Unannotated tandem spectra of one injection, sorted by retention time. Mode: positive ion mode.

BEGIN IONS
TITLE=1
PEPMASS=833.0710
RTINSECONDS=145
796.3938 3
770.3423 5
755.8307 5
728.9506 5
703.7485 3
703.0391 3
623.9857 7
609.0543 2
582.2929 5
566.0402 3
565.0716 3
563.8104 5
563.0330 13
515.8656 4
478.9608 6
416.8076 5
409.9974 3
395.9612 4
317.0717 4
295.3107 3
295.0060 13
294.0238 15
293.0164 100
292.9705 6
271.0395 2
189.0947 5
END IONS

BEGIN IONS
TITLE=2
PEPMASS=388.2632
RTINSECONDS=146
373.2289 4
372.2310 17
371.2353 100
353.2023 7
351.8386 8
333.2478 9
324.9529 8
308.9745 9
308.8638 11
293.0214 9
284.9978 9
283.1784 9
283.1197 7
271.0382 20
221.1211 8
193.0827 17
186.1007 16
177.1113 12
167.0513 16
164.9219 6
134.0903 12
133.0931 8
END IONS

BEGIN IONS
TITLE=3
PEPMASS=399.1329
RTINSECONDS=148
379.2025 22
378.1319 75
355.0769 69
353.0056 62
341.0947 86
301.0001 39
267.2142 76
264.9165 41
245.0725 24
178.0477 73
176.0972 76
131.9820 100
END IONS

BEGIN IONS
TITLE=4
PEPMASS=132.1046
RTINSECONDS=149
132.1033 100
114.9548 7
109.0183 5
87.0945 13
86.0974 100
END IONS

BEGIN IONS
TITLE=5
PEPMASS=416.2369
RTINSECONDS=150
414.2283 40
400.2039 52
371.1445 36
365.0109 17
312.1472 46
308.0065 40
296.0269 44
285.0963 28
284.9001 51
216.1216 100
207.1246 60
203.1104 26
202.0978 34
176.0930 26
159.0662 55
145.0462 17
115.0404 81
END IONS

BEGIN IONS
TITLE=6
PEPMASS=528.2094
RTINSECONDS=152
510.1905 7
507.4654 3
489.9688 2
370.1675 7
369.1643 34
354.1780 2
353.1585 3
352.1590 21
351.1542 100
336.0916 2
335.1045 2
333.1388 4
273.1300 5
263.1186 2
218.0810 2
217.0678 5
202.0267 2
197.0934 2
195.1039 2
194.1022 13
176.0919 15
176.0684 9
160.0450 11
158.0842 9
155.0839 3
149.0792 3
140.0729 30
110.0619 4
98.0581 7
END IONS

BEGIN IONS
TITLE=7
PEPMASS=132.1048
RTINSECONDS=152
132.1036 100
115.9640 9
114.0584 10
113.9621 7
86.0976 30
END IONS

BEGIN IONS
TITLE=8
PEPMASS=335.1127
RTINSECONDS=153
333.2713 34
320.2886 66
290.0977 43
289.1051 100
257.1397 64
251.1407 45
245.1463 48
243.0919 65
199.0523 34
190.0680 13
189.0475 44
176.0757 26
171.1221 9
128.0503 45
END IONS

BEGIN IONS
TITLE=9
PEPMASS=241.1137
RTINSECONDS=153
241.1126 11
224.1373 6
224.0225 5
223.8664 6
222.9155 5
220.0458 6
218.9830 6
218.1053 19
217.0693 13
204.1439 6
200.0377 3
187.1527 10
181.0806 7
160.0417 100
148.1186 7
148.0717 5
147.1124 18
141.1031 7
130.0882 18
123.0847 5
115.0453 5
114.0367 14
112.0820 10
91.0631 6
85.0841 9
84.0804 15
END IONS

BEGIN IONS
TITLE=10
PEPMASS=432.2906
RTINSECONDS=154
418.7631 6
417.2564 9
416.2627 26
415.2518 100
415.2008 11
309.1870 9
294.8271 10
283.2690 4
247.0235 3
239.1609 10
195.1189 6
178.1202 11
177.1169 11
138.9678 10
133.0875 15
END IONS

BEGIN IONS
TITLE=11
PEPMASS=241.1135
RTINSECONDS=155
219.0558 10
217.0625 15
203.0770 14
176.0685 12
162.0424 9
160.0428 100
147.1178 16
130.0882 24
115.0437 12
114.0400 12
113.0674 14
95.0960 15
END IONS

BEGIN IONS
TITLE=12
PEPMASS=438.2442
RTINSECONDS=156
438.2427 100
420.9319 33
419.0187 35
414.9071 39
411.4047 56
391.2541 40
390.0116 33
376.9982 25
372.0328 37
360.0950 57
351.1861 24
329.0084 23
291.0638 28
263.1470 38
251.0043 11
221.0478 35
187.9777 29
171.1201 7
137.9820 37
132.1020 35
78.0347 54
END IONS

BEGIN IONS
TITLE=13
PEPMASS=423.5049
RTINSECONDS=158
421.1794 36
420.2095 22
418.0518 16
417.8633 25
415.1768 18
403.1711 24
395.2248 16
390.1773 18
378.1799 19
328.1471 18
314.8705 20
302.1256 33
295.0273 19
286.1178 21
263.1489 26
263.0609 18
257.0900 16
253.1600 19
246.1228 18
229.0896 31
217.0970 47
206.0809 17
186.0929 20
176.0896 46
168.0778 30
162.0411 40
160.0438 100
158.0793 52
155.0933 16
151.0537 26
136.0723 29
110.0590 19
99.0464 16
END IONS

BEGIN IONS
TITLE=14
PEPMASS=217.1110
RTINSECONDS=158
199.0955 18
194.9347 78
173.0859 63
173.0694 55
139.1161 60
105.0744 100
END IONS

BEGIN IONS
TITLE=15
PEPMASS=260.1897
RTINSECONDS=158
243.0066 92
237.9504 41
220.8515 60
218.1010 58
213.9688 82
123.0826 94
85.0256 100
END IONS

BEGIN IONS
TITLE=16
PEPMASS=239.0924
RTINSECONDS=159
239.0892 100
221.1484 12
216.0618 12
202.0711 7
141.1315 14
117.9568 9
END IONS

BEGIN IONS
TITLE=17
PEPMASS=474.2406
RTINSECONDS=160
472.6653 10
471.6895 11
471.1832 10
469.6818 7
460.2805 5
459.7037 3
459.2879 10
459.2019 10
458.6862 7
413.9156 5
381.1807 11
358.9043 11
330.8475 10
298.2084 12
289.7320 5
286.1322 10
264.1289 11
263.1424 13
263.0828 9
262.9503 4
261.1152 7
260.1112 100
250.9120 15
229.1492 6
216.1253 22
203.0633 12
176.1006 10
160.0414 9
159.0602 8
142.9368 11
102.0904 10
END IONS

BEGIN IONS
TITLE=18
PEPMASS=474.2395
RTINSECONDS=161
460.2999 13
459.3261 15
459.2829 100
434.9210 10
350.7144 14
342.1880 8
321.1366 14
285.0165 7
263.1480 12
262.1033 18
261.1177 4
260.1089 29
245.1795 3
217.9053 7
216.1198 28
177.1156 17
176.0950 6
150.0538 14
133.0869 43
126.9795 9
103.0407 15
89.0633 12
END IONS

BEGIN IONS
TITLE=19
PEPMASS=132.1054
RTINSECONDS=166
132.1030 100
111.0255 25
98.0150 11
86.1006 52
85.0528 6
END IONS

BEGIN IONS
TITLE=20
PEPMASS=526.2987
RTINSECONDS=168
526.2964 100
524.7307 21
520.8986 7
515.9185 8
511.2026 11
492.1777 17
458.6939 28
379.1733 22
369.1673 15
352.1583 43
351.1775 14
327.1782 26
327.0357 13
289.0851 15
285.0259 17
268.8079 10
96.0822 8
END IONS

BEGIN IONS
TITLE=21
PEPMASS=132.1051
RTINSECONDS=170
132.1027 100
121.0327 6
112.0212 11
110.1134 4
101.0111 3
98.0169 13
87.0995 8
86.0961 45
END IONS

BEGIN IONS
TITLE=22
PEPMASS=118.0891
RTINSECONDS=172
100.0791 100
END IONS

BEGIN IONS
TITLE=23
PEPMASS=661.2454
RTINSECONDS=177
355.1068 4
354.1198 5
353.1155 32
311.1279 6
310.1287 18
309.1262 100
177.1000 6
174.0583 18
160.0412 5
END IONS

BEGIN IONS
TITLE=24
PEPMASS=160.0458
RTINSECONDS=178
160.0422 100
144.0683 8
114.9797 3
114.0882 13
114.0405 54
END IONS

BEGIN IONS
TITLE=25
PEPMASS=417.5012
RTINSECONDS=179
417.4960 39
411.4862 15
407.1664 14
405.1622 14
364.8323 18
335.1049 24
333.1400 16
330.1317 26
324.1245 14
317.0972 15
264.1378 19
263.1537 65
257.1359 14
246.1249 36
245.1335 24
223.1332 17
221.1263 25
220.0367 27
217.0693 18
204.0926 36
200.0406 20
187.1015 13
186.0918 16
184.1158 14
179.1092 15
176.1021 15
176.0668 15
168.0989 20
161.0470 21
160.0433 100
140.0733 38
121.0645 15
114.0403 16
112.0812 14
110.0624 17
91.0584 31
END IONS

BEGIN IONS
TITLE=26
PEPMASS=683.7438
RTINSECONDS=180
668.0623 11
663.8823 15
658.1976 9
636.2382 17
635.7645 13
634.7489 19
626.7259 12
626.2372 58
625.7330 33
617.2383 15
599.2435 13
597.2512 22
552.2053 13
527.2339 13
516.2122 11
481.1670 10
475.9951 11
439.2173 20
438.2139 37
393.1495 13
390.1641 11
375.0434 12
353.1166 100
335.1059 36
331.1100 14
309.1328 61
291.1040 10
263.1469 11
239.1231 9
204.1022 10
194.0674 10
174.0641 11
160.0463 34
139.0607 15
128.0551 12
122.0580 12
END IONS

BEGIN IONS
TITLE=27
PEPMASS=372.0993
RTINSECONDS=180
367.0774 26
365.0796 7
331.1063 100
330.1330 24
328.1094 5
311.1223 16
309.1220 51
309.0808 23
307.0483 13
292.0869 12
284.3315 9
276.7990 6
273.0547 18
261.1493 22
253.1270 42
244.0707 11
238.0717 17
233.0679 19
229.0688 21
217.1299 21
210.0402 49
196.0270 22
195.9773 11
192.0322 34
184.1660 21
176.0835 24
174.0619 47
144.9612 19
114.0357 17
100.0381 24
END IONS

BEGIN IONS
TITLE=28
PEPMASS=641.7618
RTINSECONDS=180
641.7571 61
631.2989 10
627.2182 16
626.7380 28
626.2384 74
625.7356 100
597.2308 25
582.2590 11
565.2090 14
554.2479 10
467.6925 11
439.2127 11
438.2107 49
407.1948 19
390.1635 10
354.1216 11
353.1136 21
344.1319 10
336.1128 10
335.1049 23
320.1342 15
317.0904 12
309.1352 28
286.1152 9
284.1284 16
270.1411 13
264.1577 12
263.1474 50
217.0641 22
187.0945 9
186.0898 21
176.0963 13
160.0452 31
124.0750 23
107.0840 10
98.0643 14
END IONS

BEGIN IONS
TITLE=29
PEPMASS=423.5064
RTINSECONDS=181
421.1853 12
417.8391 22
417.5001 19
409.1748 10
407.1886 21
402.6612 13
380.0560 13
315.6863 14
301.0924 11
285.0705 13
284.0622 30
276.0753 15
263.1434 79
246.1200 31
230.1117 12
221.1271 24
220.0482 27
217.0988 11
217.0628 25
203.1156 13
203.0848 20
200.0876 20
186.0894 30
185.1027 18
179.0773 10
176.0954 19
169.0629 13
162.0439 12
161.0378 16
160.0451 100
124.0748 13
122.0606 14
116.0742 10
99.0437 40
96.0447 13
91.0577 21
END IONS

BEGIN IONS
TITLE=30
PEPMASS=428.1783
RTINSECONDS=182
391.2113 30
383.0920 33
367.0428 32
366.0521 19
365.0898 29
352.1572 19
343.1369 22
320.1366 27
317.0981 24
310.1195 24
303.1471 27
273.0696 26
263.1457 49
248.0925 18
247.9998 21
247.1224 18
246.1300 29
229.0984 39
228.1023 19
228.0135 21
223.0918 21
221.1361 24
204.1021 28
203.1114 18
195.9902 26
186.0852 72
185.1006 22
176.0896 43
176.0721 21
160.0405 100
158.0847 40
151.0829 32
148.9734 19
143.0383 30
130.0713 22
114.0420 20
END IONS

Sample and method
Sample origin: Homo sapiens
MS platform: maXis
Preparation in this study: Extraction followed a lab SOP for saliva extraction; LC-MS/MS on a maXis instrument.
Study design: Cultures of human cells and their media were analysed by LC-MS on a maXis instrument.
Sample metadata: material: cell culture; method: maXis
Data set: Human cell cultures
